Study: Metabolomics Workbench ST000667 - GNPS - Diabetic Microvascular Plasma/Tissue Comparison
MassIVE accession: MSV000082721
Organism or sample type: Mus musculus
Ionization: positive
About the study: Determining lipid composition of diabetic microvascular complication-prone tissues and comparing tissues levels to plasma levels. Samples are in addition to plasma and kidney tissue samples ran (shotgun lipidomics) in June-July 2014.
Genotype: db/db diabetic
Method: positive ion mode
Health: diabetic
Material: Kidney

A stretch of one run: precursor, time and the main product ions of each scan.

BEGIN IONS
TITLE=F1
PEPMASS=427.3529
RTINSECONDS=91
59.065 368
148.894 56
217.014 82
232.994 501
344.981 77
345.144 26
347.065 181
367.172 106
367.199 328
369.253 80
383.123 81
383.190 54
410.347 84
410.403 56
427.357 999
END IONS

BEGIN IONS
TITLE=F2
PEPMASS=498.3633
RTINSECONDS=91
86.096 46
104.107 90
105.112 52
125.001 54
184.073 999
185.076 458
186.077 328
315.284 41
480.336 290
END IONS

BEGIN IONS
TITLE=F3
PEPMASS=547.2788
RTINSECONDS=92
59.063 191
104.109 12
125.000 15
133.086 33
177.116 28
184.074 261
185.078 48
195.039 25
209.121 12
232.978 12
247.206 35
291.230 38
292.240 34
353.204 11
383.138 33
383.164 12
404.236 38
427.004 66
445.020 63
485.154 18
487.037 69
529.324 23
529.344 41
529.365 38
529.382 31
530.375 160
547.278 999
END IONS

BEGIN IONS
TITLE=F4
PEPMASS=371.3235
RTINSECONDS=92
59.063 393
116.969 599
123.120 171
134.977 100
184.851 93
192.890 48
195.037 999
227.123 78
228.126 104
251.178 262
268.947 84
282.273 86
310.992 242
315.155 61
318.290 61
329.002 304
329.022 109
336.286 243
336.300 126
353.257 129
353.320 145
END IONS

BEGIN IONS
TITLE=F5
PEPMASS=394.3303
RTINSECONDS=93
133.084 97
149.019 116
195.122 204
227.198 89
232.980 241
293.001 68
293.201 51
303.178 52
377.219 77
377.264 902
377.288 58
377.328 284
394.328 999
END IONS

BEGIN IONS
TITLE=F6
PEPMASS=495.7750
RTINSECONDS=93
86.099 44
125.002 53
184.075 999
301.284 62
313.266 210
478.328 605
END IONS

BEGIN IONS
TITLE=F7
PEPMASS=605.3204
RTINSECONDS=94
59.062 44
133.084 19
184.072 39
217.019 243
324.999 15
411.045 210
411.068 67
459.233 18
485.005 164
513.183 38
545.062 81
547.359 271
588.189 40
605.325 999
END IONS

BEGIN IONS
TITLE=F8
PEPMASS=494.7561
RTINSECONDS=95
364.170 87
472.788 199
477.200 300
477.222 999
END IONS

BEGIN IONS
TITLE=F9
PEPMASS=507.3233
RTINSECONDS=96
104.108 94
105.072 31
124.995 23
166.060 59
184.075 231
195.026 21
195.039 32
313.269 135
367.190 29
367.197 38
459.243 280
478.336 178
480.281 122
490.228 96
496.339 517
507.325 999
END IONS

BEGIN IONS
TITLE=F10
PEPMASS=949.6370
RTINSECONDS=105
496.340 999
522.361 58
603.026 71
621.021 46
621.042 97
889.553 78
END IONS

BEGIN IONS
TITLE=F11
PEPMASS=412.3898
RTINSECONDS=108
59.064 886
148.887 38
217.019 295
218.024 315
232.979 40
293.006 94
293.185 38
377.292 58
412.391 999
END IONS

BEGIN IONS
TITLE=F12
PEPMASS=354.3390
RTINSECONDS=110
67.057 49
79.056 65
81.073 74
95.087 58
96.087 44
122.106 40
147.117 40
301.222 42
301.294 131
319.234 54
319.299 325
320.306 65
336.299 999
336.338 250
337.162 56
337.324 232
END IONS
